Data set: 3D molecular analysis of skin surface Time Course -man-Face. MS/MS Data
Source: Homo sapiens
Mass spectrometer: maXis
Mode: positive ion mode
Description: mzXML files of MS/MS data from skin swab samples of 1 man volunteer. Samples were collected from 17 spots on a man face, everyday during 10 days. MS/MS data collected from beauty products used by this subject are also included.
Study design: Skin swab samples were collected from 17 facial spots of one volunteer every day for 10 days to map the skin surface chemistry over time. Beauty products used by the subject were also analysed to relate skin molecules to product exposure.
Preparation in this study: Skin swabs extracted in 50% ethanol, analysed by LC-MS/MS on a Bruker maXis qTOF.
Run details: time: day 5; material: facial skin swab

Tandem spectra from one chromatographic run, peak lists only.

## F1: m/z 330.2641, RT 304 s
176.9876=100% / 330.2632=78% / 251.0013=75% / 104.0689=58% / 224.0498=52% / 122.0855=48% / 81.0865=42% / 179.9751=42% / 98.9834=38% / 213.1278=37% / 117.1058=35% / 134.0351=35% / 174.9904=35% / 266.2186=33% / 285.1815=33% / 275.1908=32% / 320.1488=32% / 147.0779=32% / 274.9597=31% / 241.1948=30% / 261.0192=28% / 311.2061=28%

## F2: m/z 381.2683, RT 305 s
379.2404=100% / 311.1872=82% / 258.2708=79% / 170.9489=78% / 233.1947=75% / 193.1190=63% / 156.0821=60% / 195.1823=60% / 310.2062=58% / 312.1794=58% / 213.0697=57% / 229.8816=57% / 244.0344=56% / 365.2398=56% / 365.2855=56% / 361.2304=54% / 181.1223=53% / 334.1988=53% / 250.7396=51% / 313.2352=47% / 339.1141=47% / 239.0267=44%

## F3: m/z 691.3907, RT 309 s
691.3900=100% / 173.0976=33% / 210.2384=30% / 185.7890=29% / 209.0770=24% / 299.1702=24% / 391.1658=24% / 687.9024=23% / 229.1193=22% / 246.1475=21% / 332.8801=21% / 306.2236=21% / 153.0907=20% / 667.7205=20% / 353.3162=19% / 601.2665=19% / 657.4385=19% / 265.1487=18% / 330.2976=18% / 586.0063=18% / 687.4431=18% / 654.8538=18%

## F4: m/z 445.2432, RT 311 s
445.2385=100% / 443.2294=25% / 303.2283=14% / 121.1024=14% / 375.2020=13% / 185.1382=13% / 435.4058=12% / 228.1319=12% / 314.1626=12% / 355.1174=12% / 388.2225=12% / 420.3018=12% / 379.2321=11% / 105.0755=11% / 340.3286=11% / 159.1104=11% / 331.1389=10% / 217.0862=10% / 317.1825=10% / 443.3015=10% / 107.0864=10% / 181.0207=10%

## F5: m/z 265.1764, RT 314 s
265.1770=100% / 247.1679=53% / 263.1593=48% / 177.1006=36% / 263.1220=30% / 178.0023=29% / 218.9406=29% / 247.2119=29% / 191.1028=26% / 221.0869=25% / 213.1340=20% / 253.3183=19%

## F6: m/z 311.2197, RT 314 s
311.2207=100% / 309.1191=21% / 303.1870=17% / 266.2515=15% / 277.2213=15% / 249.2264=14% / 267.0933=12% / 294.2834=12% / 115.9201=12% / 247.2415=11% / 131.0725=11% / 135.1228=11% / 107.1239=10% / 262.2526=10% / 275.1912=10% / 291.1959=10% / 107.0268=9% / 171.9734=9% / 301.3081=9% / 126.0986=9% / 293.2082=9% / 309.1671=8%

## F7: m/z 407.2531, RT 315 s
407.2492=100% / 364.1875=44% / 263.1656=42% / 121.0543=38% / 268.1515=35% / 299.1803=34% / 135.0766=33% / 354.2631=33% / 263.0267=31% / 371.1714=31% / 405.1722=30% / 405.2572=30% / 211.0644=29% / 365.1909=29% / 389.2362=29% / 182.1177=28% / 228.9595=27% / 347.2184=27% / 124.8523=26% / 276.0933=26% / 398.2990=26% / 210.9661=23%

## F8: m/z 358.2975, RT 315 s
358.2968=100% / 350.4039=37% / 109.1018=32% / 270.0876=29% / 339.1916=26% / 297.2247=26% / 339.3309=26% / 197.1422=24% / 199.1341=24% / 300.2243=23% / 318.2469=23% / 209.1200=22% / 210.1863=22% / 229.1493=22% / 297.1595=22% / 299.2067=22% / 262.0947=21% / 157.1234=20% / 291.2333=20% / 188.0910=20% / 270.2806=20% / 297.1080=20%

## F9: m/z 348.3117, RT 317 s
348.3101=100% / 226.1254=46% / 346.6548=44% / 251.1593=41% / 329.2296=41% / 331.3129=40% / 101.0188=38% / 330.2921=38% / 208.8150=37% / 281.3431=36% / 227.2341=34% / 273.1775=34% / 346.1714=34% / 235.1168=33% / 293.1418=32% / 307.1958=32% / 309.1034=30% / 303.1557=29% / 158.2030=28% / 307.1435=28% / 293.2474=27% / 203.1734=25%

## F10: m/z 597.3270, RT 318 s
595.3399=100% / 597.3264=84% / 594.3360=57% / 353.2189=42% / 569.3121=40% / 591.3228=38% / 473.3472=37% / 95.0486=35% / 309.1702=35% / 335.2737=34% / 553.2712=34% / 555.2955=33% / 581.3325=33% / 97.0969=31% / 271.1650=31% / 202.0121=30% / 229.1584=30% / 321.1902=30% / 437.2523=28% / 535.2792=28% / 582.3215=28% / 551.3582=27%

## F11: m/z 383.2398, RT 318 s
383.2420=100% / 381.2632=86% / 367.2592=42% / 343.1511=33% / 381.1808=27% / 322.0969=26% / 207.1447=24% / 366.9390=24% / 271.1617=23% / 185.1114=23% / 281.1464=23% / 381.2172=22% / 270.8668=21% / 367.1640=21% / 288.1340=21% / 313.2007=21% / 299.1874=20% / 295.1868=18% / 303.2218=18% / 299.9900=18% / 341.1116=18% / 122.0770=17%

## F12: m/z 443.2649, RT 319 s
441.2457=100% / 434.2443=90% / 308.2516=87% / 441.2137=87% / 245.1524=85% / 320.2991=85% / 293.2579=83% / 241.1057=81% / 231.1059=79% / 384.1827=77% / 265.1324=73% / 374.2031=73% / 413.1962=73% / 97.0518=69% / 293.1454=69% / 245.0652=65% / 354.2483=63% / 433.6970=63% / 331.1937=62% / 411.2485=62% / 233.1132=54% / 267.9431=54%

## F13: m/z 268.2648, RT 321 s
268.2636=100% / 245.0867=9% / 236.0760=8% / 255.1492=8% / 209.1918=8% / 91.0781=7% / 99.9812=7% / 221.2288=7% / 176.1007=7% / 207.1330=7% / 105.0694=7% / 191.1770=7% / 251.2444=7% / 195.1046=7% / 266.1778=7% / 227.0990=7% / 247.2288=7% / 227.1620=7% / 151.1488=6% / 193.0363=6% / 202.0741=6% / 227.7774=6%

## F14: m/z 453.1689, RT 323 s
453.1646=100% / 451.2601=26% / 300.8488=19% / 418.2726=19% / 332.2338=17% / 194.0858=17% / 339.1989=17% / 257.0987=16% / 325.2692=15% / 133.1015=15% / 439.3437=15% / 241.0283=14% / 437.2852=13% / 397.2232=13% / 439.3019=13% / 318.8260=13% / 251.1593=12% / 450.2909=12% / 155.0868=12% / 329.2657=11% / 391.2325=11% / 451.3135=11%

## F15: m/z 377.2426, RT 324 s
377.2417=100% / 375.2265=30% / 221.0871=20% / 331.2084=19% / 241.0224=18% / 268.1974=18% / 307.1509=18% / 297.2491=17% / 152.0288=16% / 201.0121=16% / 281.8946=16% / 357.2178=15% / 223.1398=15% / 293.2104=15% / 303.9225=15% / 360.2108=15% / 304.2661=15% / 357.2441=14% / 201.1476=14% / 334.2798=14% / 345.7740=14% / 363.2353=14%

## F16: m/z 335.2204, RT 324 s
335.2171=100% / 333.2100=27% / 242.0958=13% / 284.1245=11% / 333.2980=11% / 255.1815=9% / 199.0698=9% / 271.2832=9% / 295.1323=9% / 227.0484=8% / 333.2399=8% / 251.2164=7% / 293.1729=7% / 274.8846=7% / 331.1324=7% / 323.2125=6% / 213.1546=5% / 315.1906=5% / 329.7647=4% / 308.8520=3% / 195.0911=2%

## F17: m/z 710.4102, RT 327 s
710.4053=100% / 699.4130=14% / 158.9174=13% / 460.2238=13% / 708.0987=12% / 700.9037=12% / 275.1088=11% / 199.1713=11% / 245.1478=11% / 675.3588=11% / 321.1153=11% / 378.2179=10% / 569.9866=10% / 219.0998=10% / 707.9151=10% / 327.1674=9% / 616.3373=9% / 694.0181=9% / 699.9108=9% / 133.1015=9% / 163.1071=9% / 525.3107=9%

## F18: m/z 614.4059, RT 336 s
337.1021=100% / 311.1294=67% / 282.2791=58% / 300.2881=58% / 301.1755=58% / 611.3451=44% / 573.3313=38% / 107.0823=37% / 611.7697=36% / 301.2982=35% / 283.2859=33% / 297.1765=32% / 341.1222=32% / 344.1801=32% / 447.3012=32% / 173.0948=31% / 347.1922=31% / 611.3022=30% / 153.0856=29% / 267.0671=29% / 227.2010=28% / 392.6981=28%

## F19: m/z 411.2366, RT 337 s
411.2353=100% / 119.1154=18% / 243.9818=18% / 223.1304=15% / 375.2083=15% / 119.0850=14% / 283.1653=14% / 409.3573=14% / 172.9168=14% / 110.0269=14% / 339.2318=13% / 353.1549=13% / 373.0832=13% / 396.2835=13% / 378.2291=13% / 222.9224=13% / 409.3039=12% / 131.9718=12% / 93.0758=12% / 98.9827=12% / 392.1777=11% / 311.1221=11%

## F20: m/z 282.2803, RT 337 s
282.2795=100% / 195.1742=24% / 262.1848=23% / 207.1273=22% / 156.9612=21% / 264.2643=20% / 147.1167=19% / 149.1320=19% / 252.2758=18% / 231.1298=18% / 266.2936=18% / 280.1487=18% / 261.2382=17% / 267.1647=16% / 245.1927=15% / 223.0977=14% / 160.1188=5% / 187.9081=3% / 199.0975=2%

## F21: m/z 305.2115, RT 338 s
305.2070=100% / 267.1941=29% / 277.1657=27% / 212.9741=20% / 161.1051=18% / 221.1904=18% / 149.0956=18% / 303.1938=18% / 192.0918=17% / 289.1684=16% / 284.2986=16% / 303.1418=14% / 275.7130=13% / 234.1565=12% / 302.0409=5%

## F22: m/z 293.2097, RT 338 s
293.2123=100% / 291.1884=27% / 97.8868=17% / 247.2070=17% / 136.1009=14% / 203.0713=14% / 250.1919=14% / 98.0779=13% / 270.2642=13% / 123.1171=13% / 185.0300=12% / 237.2211=12% / 251.0867=11% / 169.9747=9% / 251.0394=6%

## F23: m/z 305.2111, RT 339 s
305.2075=100% / 250.2327=41% / 268.1024=34% / 255.0379=27% / 289.2225=27% / 303.1625=25% / 303.3030=25% / 147.1191=25% / 192.1883=24% / 303.1348=24% / 201.1331=23% / 221.1518=23% / 277.1723=23% / 186.0900=21% / 263.8859=20% / 163.1425=19% / 269.2083=18% / 265.1807=17% / 111.0753=13% / 196.1095=13% / 240.0681=12% / 303.1972=12%

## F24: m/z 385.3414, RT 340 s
385.3420=100% / 323.1245=93% / 343.1350=74% / 341.1186=68% / 184.0944=66% / 304.2065=64% / 95.0019=60% / 324.1214=58% / 363.1473=56% / 344.1319=55% / 142.9557=53% / 309.1733=53% / 383.2721=53% / 178.1217=52% / 352.0785=52% / 371.6506=52% / 129.0998=49% / 136.9217=49% / 197.1030=48% / 295.8057=48% / 382.2886=48% / 383.2453=48%

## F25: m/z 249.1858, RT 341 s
129.0659=100% / 95.0853=98% / 135.0533=89% / 105.0673=87% / 191.0366=77% / 249.1871=77% / 166.1354=70% / 247.1036=70% / 229.1984=57%

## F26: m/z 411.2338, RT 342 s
411.2397=100% / 408.2820=37% / 322.2607=32% / 389.1877=30% / 207.1014=26% / 279.1938=26% / 282.9275=25% / 305.1235=25% / 257.0474=23% / 409.2194=22% / 299.1662=21% / 327.1849=20% / 245.9473=20% / 321.1826=20% / 305.1792=19% / 343.1322=19% / 301.1731=18% / 283.1485=17% / 296.1788=17% / 409.2854=17% / 163.1577=16% / 391.1140=16%

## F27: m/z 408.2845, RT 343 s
408.2785=100% / 406.2273=63% / 359.1682=55% / 329.2329=52% / 333.3155=49% / 289.7744=48% / 191.1904=45% / 171.1312=44% / 346.2397=44% / 371.2401=43% / 189.1569=41% / 393.7241=41% / 321.1469=39% / 216.9307=38% / 325.1397=36% / 406.1901=34% / 292.7362=33% / 149.0907=30% / 389.2623=30% / 367.1443=29% / 406.2559=29% / 335.6815=28%

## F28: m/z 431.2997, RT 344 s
345.2258=100% / 391.1496=86% / 223.1988=71% / 285.1817=71% / 364.1418=71% / 291.1720=69% / 420.2284=69% / 317.1471=68% / 361.2346=68% / 136.9287=65% / 384.2719=63% / 296.9329=61% / 373.2369=61% / 299.2008=60% / 348.0494=58% / 387.2193=58% / 417.3529=53% / 226.9581=52% / 309.0893=52% / 429.3224=47% / 225.0402=45% / 395.2817=45%

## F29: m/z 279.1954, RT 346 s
279.1938=100% / 181.0959=40% / 277.1751=37% / 249.1511=36% / 277.1361=36% / 257.2297=31% / 261.1800=31% / 181.0504=30% / 218.0699=29% / 225.1449=29% / 169.0859=28% / 263.2335=27% / 239.1534=26% / 277.2157=26% / 224.0294=26% / 137.1269=25% / 217.1920=25% / 263.1997=25% / 220.9361=24% / 259.2030=24% / 237.1845=12% / 264.2161=11%

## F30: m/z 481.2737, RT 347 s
481.2718=100% / 479.2607=30% / 479.3110=28% / 479.7686=24% / 125.0927=24% / 413.2480=22% / 478.2136=22% / 465.3229=21% / 473.2821=21% / 477.3957=21% / 309.2225=20% / 431.3045=20% / 466.3625=20% / 311.2558=19% / 396.3234=19% / 337.2737=18% / 434.2732=18% / 193.0862=17% / 348.1760=17% / 407.2663=17% / 287.1482=16% / 425.2703=16%

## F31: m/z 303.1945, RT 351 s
149.1003=100% / 131.0838=98% / 142.0813=92% / 301.2090=86% / 242.1788=81% / 246.0784=73% / 245.2735=68% / 169.1607=64% / 300.7967=64% / 242.8669=58% / 216.7871=56% / 263.1976=54% / 284.2950=54% / 301.1800=49% / 301.2870=47% / 160.8019=42% / 240.2407=42% / 265.2195=42% / 245.1832=31% / 297.0460=10% / 298.9700=10%

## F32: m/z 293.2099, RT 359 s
293.2097=100% / 275.1928=32% / 236.0514=23% / 291.1937=23% / 191.1439=17% / 271.1809=17% / 101.0467=16% / 235.1960=15% / 237.1198=14% / 178.0950=14% / 177.1719=13% / 257.2069=13% / 233.0855=12% / 223.1244=12% / 273.1017=11% / 215.1521=10% / 194.1549=9% / 255.1332=8% / 206.8465=7%

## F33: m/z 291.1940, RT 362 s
291.1931=100% / 289.1525=25% / 286.9657=11% / 165.1236=11% / 278.2567=11% / 247.2258=10% / 157.0110=10% / 254.2216=10% / 233.0993=10% / 248.0743=10% / 275.2014=9% / 197.0107=9% / 221.9575=9% / 246.7470=9% / 129.0975=9% / 220.9387=9% / 204.2385=8% / 272.1651=8% / 151.0974=8% / 135.0070=8% / 226.9490=8% / 250.8690=7%

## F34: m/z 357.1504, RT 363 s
355.1534=100% / 357.1497=94% / 355.1923=68% / 355.2873=32% / 285.0808=28% / 297.2896=26% / 355.0873=25% / 266.2545=25% / 171.1286=24% / 351.1566=24% / 192.7763=22% / 226.9550=21% / 155.1412=21% / 272.7005=20% / 144.9280=20% / 296.2952=20% / 341.2912=19% / 189.0912=19% / 259.1289=19% / 315.3100=19% / 354.2402=19% / 163.0229=18%

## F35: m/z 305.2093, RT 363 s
305.2091=100% / 94.0422=18% / 211.0676=18% / 128.0393=16% / 141.9487=16% / 265.1389=15% / 303.2287=15% / 259.2061=15% / 221.1876=15% / 222.2099=14% / 134.1022=13% / 223.1663=13% / 267.1259=13% / 223.1425=12% / 303.1836=12% / 264.7954=12% / 221.1195=11% / 261.1484=11% / 285.2627=10% / 138.8968=10% / 204.0796=10% / 147.1168=9%

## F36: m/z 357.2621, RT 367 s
357.2623=100% / 299.1583=11% / 275.2935=9% / 342.3365=9% / 107.0652=8% / 352.7770=8% / 258.8953=8% / 142.8130=7% / 163.0731=7% / 279.2505=7% / 293.2066=7% / 263.9151=7% / 323.3981=7% / 336.2107=7% / 355.1468=7% / 277.2254=6% / 332.2066=6% / 301.0870=6% / 268.8853=6% / 217.9082=6% / 315.1584=6% / 107.0947=5%

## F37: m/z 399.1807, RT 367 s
399.1791=100% / 357.1446=5% / 329.2041=4% / 142.9346=4% / 239.2362=3% / 396.7907=3% / 343.6743=3% / 331.0556=3% / 366.2183=3% / 352.0262=3% / 208.2257=3% / 288.9179=3% / 201.1698=3% / 263.1525=3% / 337.3062=3% / 340.3139=3% / 305.7845=3% / 379.0810=2% / 383.1958=2% / 201.7659=2% / 345.3996=2% / 358.1581=2%

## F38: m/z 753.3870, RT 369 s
399.1760=100% / 400.1750=18% / 673.4310=16% / 401.1692=13% / 674.4247=10% / 751.4482=9% / 402.1648=8% / 575.3488=8% / 729.1021=7% / 546.2612=7% / 319.2096=7% / 724.3377=7% / 626.8561=7% / 710.7345=7% / 399.1292=6% / 399.7879=6% / 750.4080=6% / 142.9387=6% / 290.1946=6% / 381.2619=6% / 716.4264=6% / 123.0839=6%

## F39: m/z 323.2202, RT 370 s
323.2182=100% / 121.1024=18% / 213.0612=16% / 216.1196=16% / 135.1158=15% / 272.0897=15% / 305.2488=15% / 181.0127=13% / 321.2420=13% / 267.1647=12% / 233.2193=11% / 178.2253=10% / 250.1855=10% / 312.1269=10% / 117.0499=10% / 231.1298=10% / 279.2371=10% / 321.1934=7% / 241.9962=6% / 320.8368=5%

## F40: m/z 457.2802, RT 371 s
457.2777=100% / 399.1774=23% / 455.3524=18% / 162.0132=15% / 105.0714=15% / 245.1646=14% / 289.2225=14% / 253.0996=13% / 283.1586=13% / 188.9900=13% / 425.2084=13% / 319.2204=12% / 261.0677=12% / 398.3305=12% / 395.2144=12% / 400.1837=11% / 431.8830=11% / 217.1151=11% / 240.2408=11% / 343.2207=10% / 223.2018=10% / 360.1837=10%

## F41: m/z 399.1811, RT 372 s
399.1797=100% / 283.2634=7% / 364.2783=2% / 277.0230=2% / 397.1672=2% / 145.1030=2% / 368.7630=2% / 397.2908=2% / 142.9401=2% / 333.2391=2% / 359.3907=2% / 341.2590=2% / 357.0364=2% / 357.1906=2% / 380.3335=2% / 285.2152=2% / 315.6989=2% / 350.2024=2% / 397.2641=2% / 109.0956=2% / 240.2345=2% / 319.2202=2%

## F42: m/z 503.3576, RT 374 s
503.3554=100% / 443.2078=57% / 444.2213=36% / 500.2890=32% / 432.1641=31% / 180.8493=26% / 227.2039=26% / 159.1129=25% / 501.3711=25% / 229.1159=25% / 204.1475=24% / 381.1064=24% / 142.9364=23% / 288.9889=23% / 204.1020=23% / 281.1226=23% / 439.1555=23% / 467.8545=23% / 118.0057=22% / 303.1832=22% / 244.1340=22% / 135.0834=21%

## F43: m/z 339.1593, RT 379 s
339.1578=100% / 142.9380=17% / 304.3593=7% / 267.0379=6% / 299.1630=6% / 207.0156=6% / 153.0906=6% / 237.8714=6% / 337.2406=6% / 111.0837=5% / 163.0764=5% / 215.1230=5% / 274.1653=5% / 298.1556=5% / 146.9816=5% / 324.2576=5% / 237.7272=5% / 119.0871=5% / 324.9497=5% / 203.0344=5% / 246.7941=5% / 114.9428=4%

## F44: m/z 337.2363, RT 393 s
337.2359=100% / 291.2003=24% / 335.2513=22% / 135.0117=21% / 291.1752=21% / 335.2160=21% / 293.2097=18% / 287.0568=17% / 288.1638=16% / 243.1492=15% / 318.8825=15% / 179.0232=15% / 323.2905=14% / 158.0927=13% / 321.2396=13% / 335.1307=13% / 269.1298=10% / 310.6727=8% / 137.0567=8%

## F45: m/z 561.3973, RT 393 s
561.3941=100% / 519.9727=11% / 558.6442=9% / 285.1816=8% / 291.1413=8% / 287.1647=8% / 161.0999=8% / 359.2323=8% / 540.3080=8% / 537.9779=7% / 559.6433=7% / 541.3275=7% / 324.2646=7% / 540.7904=7% / 487.3174=7% / 267.1190=7% / 538.3079=7% / 121.0980=6% / 231.1357=6% / 255.2352=6% / 431.2005=6% / 461.2227=6%

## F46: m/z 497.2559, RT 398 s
497.2556=100% / 447.2910=21% / 466.2552=13% / 383.2746=13% / 221.1464=12% / 483.4250=11% / 431.2826=11% / 237.1786=10% / 410.2606=10% / 121.0414=10% / 321.1620=10% / 466.3630=10% / 474.8157=10% / 294.9374=9% / 446.2809=9% / 142.9370=9% / 446.7601=9% / 243.1219=9% / 257.0640=9% / 432.2107=8% / 495.4142=8% / 111.0818=8%

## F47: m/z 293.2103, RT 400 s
293.2085=100% / 291.1582=31% / 153.1372=31% / 135.1180=30% / 265.1578=29% / 129.0523=28% / 175.1537=27% / 113.0938=26% / 158.9673=25% / 251.2032=24% / 278.2998=24% / 193.1274=22% / 198.7773=21% / 197.0246=20% / 189.1650=17% / 236.1125=16% / 267.1710=14% / 285.7094=9%

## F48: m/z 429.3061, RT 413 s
427.2093=100% / 223.1394=92% / 226.9519=91% / 228.9565=79% / 198.7776=76% / 215.0180=74% / 329.1718=74% / 369.1495=74% / 423.7816=73% / 394.2221=71% / 386.1823=68% / 408.8502=68% / 260.7174=67% / 167.0063=64% / 189.1297=61% / 218.8287=61% / 322.2074=59% / 331.1862=59% / 383.2000=58% / 427.2651=58% / 426.4284=56% / 426.7079=55%

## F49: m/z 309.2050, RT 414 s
309.2021=100% / 267.2054=10% / 221.1551=8% / 135.0535=7% / 263.2432=7% / 256.0341=7% / 269.2066=7% / 128.8694=6% / 235.2113=6% / 267.1876=6% / 223.2437=6% / 267.1966=6% / 291.1791=5% / 268.2005=5% / 176.0666=5% / 191.9347=4% / 105.0614=3% / 238.8057=1% / 227.0423=1%

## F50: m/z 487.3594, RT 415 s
487.3591=100% / 453.2990=7% / 351.2728=4% / 359.2103=4% / 255.2293=4% / 279.1876=4% / 273.1876=4% / 325.1898=4% / 462.0103=4% / 285.1552=4% / 352.2508=4% / 433.9416=4% / 267.1553=3% / 336.3898=3% / 360.3541=3% / 451.7790=3% / 171.0638=3% / 242.7557=3% / 241.1242=3% / 285.6831=3% / 484.8522=3% / 485.3461=3%

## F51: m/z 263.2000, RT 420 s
263.1986=100% / 261.1051=42% / 227.1325=42% / 138.8219=36% / 238.0806=35% / 159.1183=34% / 201.1589=27% / 211.2006=17% / 203.7615=15%

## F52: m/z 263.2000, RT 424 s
263.2002=100% / 103.0512=46% / 261.1128=46% / 204.1873=44% / 133.0944=41% / 86.0199=38% / 229.2032=38% / 247.2005=37% / 109.1018=35% / 243.1368=32% / 261.0322=31% / 178.0870=30% / 221.1961=29% / 207.1729=27%

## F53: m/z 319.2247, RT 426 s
319.2266=100% / 317.2084=30% / 163.1221=25% / 114.1164=21% / 214.9595=20% / 279.1705=20% / 233.2010=20% / 297.1833=20% / 299.1956=16% / 218.9581=16% / 238.9192=15% / 263.1977=15% / 281.1894=13% / 151.1048=13% / 272.1651=12% / 299.8069=12% / 255.1237=12% / 274.0663=4%

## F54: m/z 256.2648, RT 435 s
256.2645=100% / 190.7920=17% / 219.2025=15% / 237.1170=14% / 115.0731=14% / 135.1090=14% / 244.9840=13% / 160.8551=13% / 237.2212=11% / 201.8678=10% / 116.9617=6% / 215.0385=6% / 197.8527=2%

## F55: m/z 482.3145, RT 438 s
482.3158=100% / 471.3269=7% / 479.9473=7% / 330.2416=6% / 286.2180=6% / 167.1118=6% / 445.2959=6% / 479.7772=6% / 113.1130=6% / 356.2663=6% / 135.9384=6% / 479.3457=6% / 188.1058=6% / 441.2230=6% / 187.0988=5% / 472.3256=5% / 480.2961=5% / 256.2282=5% / 461.2275=5% / 134.0883=5% / 265.0513=5% / 279.2307=5%

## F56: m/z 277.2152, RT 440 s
277.2147=100% / 237.2211=15% / 260.2131=8% / 275.2043=8% / 237.1813=7% / 183.1398=6% / 230.8486=6% / 275.1647=6% / 135.0650=6% / 219.1026=6% / 200.8679=5% / 273.1381=3% / 240.0805=3% / 273.7897=2%

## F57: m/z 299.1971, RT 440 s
299.1953=100% / 238.2286=12% / 239.1932=10% / 179.1432=8% / 247.0943=7% / 251.2034=7% / 257.2442=7% / 283.2641=7% / 112.0887=7% / 198.1635=7% / 97.0753=6% / 197.1534=6% / 258.2488=6% / 297.2589=6% / 220.2139=6% / 109.9288=6% / 136.1241=6% / 149.1321=6% / 219.2115=6% / 182.1580=6% / 253.2056=6% / 166.0893=5%

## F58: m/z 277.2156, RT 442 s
277.2130=100% / 153.0903=16% / 274.7055=13% / 210.0820=13% / 262.9326=13% / 261.1252=12% / 196.1650=11% / 261.2281=11% / 205.1609=10% / 122.9204=10% / 144.1550=10% / 149.0929=9% / 270.1034=9% / 238.2303=8% / 179.9643=8% / 110.9787=7% / 135.0809=6%

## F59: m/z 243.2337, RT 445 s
243.2323=100% / 149.1297=14% / 159.1457=11% / 223.2086=10% / 125.0932=10% / 199.1622=9% / 101.0544=9% / 108.0940=9% / 117.0919=9% / 125.1394=8% / 139.1127=8% / 135.1089=8% / 163.1578=8% / 186.1634=8% / 241.1488=8% / 158.9524=8% / 187.1709=7% / 201.1851=7% / 207.1188=7% / 209.1833=7% / 153.1276=7% / 205.1928=7%

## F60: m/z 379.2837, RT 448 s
379.2813=100% / 377.7764=21% / 265.2229=15% / 246.1254=14% / 317.1607=14% / 353.1774=14% / 340.1635=14% / 155.9629=14% / 185.1356=13% / 287.1783=13% / 318.1723=13% / 175.0011=12% / 133.1037=11% / 376.3199=11% / 358.1884=11% / 377.3224=11% / 359.3042=11% / 299.1526=10% / 377.1035=9% / 325.2080=7% / 377.1924=6% / 296.1481=6%

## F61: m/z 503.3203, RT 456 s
501.3724=100% / 503.3229=67% / 283.2672=18% / 500.7956=17% / 112.9079=15% / 296.1570=13% / 282.8712=13% / 500.0320=13% / 100.0869=12% / 301.2049=12% / 501.3014=12% / 391.1779=11% / 389.2789=11% / 501.8183=11% / 461.1255=10% / 465.1603=10% / 500.3792=10% / 371.2141=10% / 329.2517=10% / 500.3481=10% / 246.0821=9% / 437.2775=9%

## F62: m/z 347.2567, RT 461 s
347.2563=100% / 345.2405=14% / 111.1194=8% / 101.0088=8% / 325.9120=7% / 193.1166=7% / 141.8775=6% / 258.0953=5% / 161.0899=5% / 261.2383=5% / 126.1299=5% / 279.1475=4% / 345.2815=4% / 303.2528=4% / 319.9464=3% / 169.8865=2% / 253.2612=2% / 183.1640=2% / 261.1611=1%

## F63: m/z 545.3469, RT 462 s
545.3431=100% / 401.2702=31% / 311.1572=30% / 543.3888=26% / 243.1749=20% / 277.2224=17% / 191.8300=17% / 229.1555=17% / 528.5135=17% / 195.0577=16% / 226.2753=15% / 301.2082=15% / 411.2204=15% / 123.0423=15% / 153.0563=15% / 213.1167=15% / 211.0906=15% / 302.2246=14% / 541.8566=14% / 543.4423=14% / 117.0760=14% / 261.1903=14%
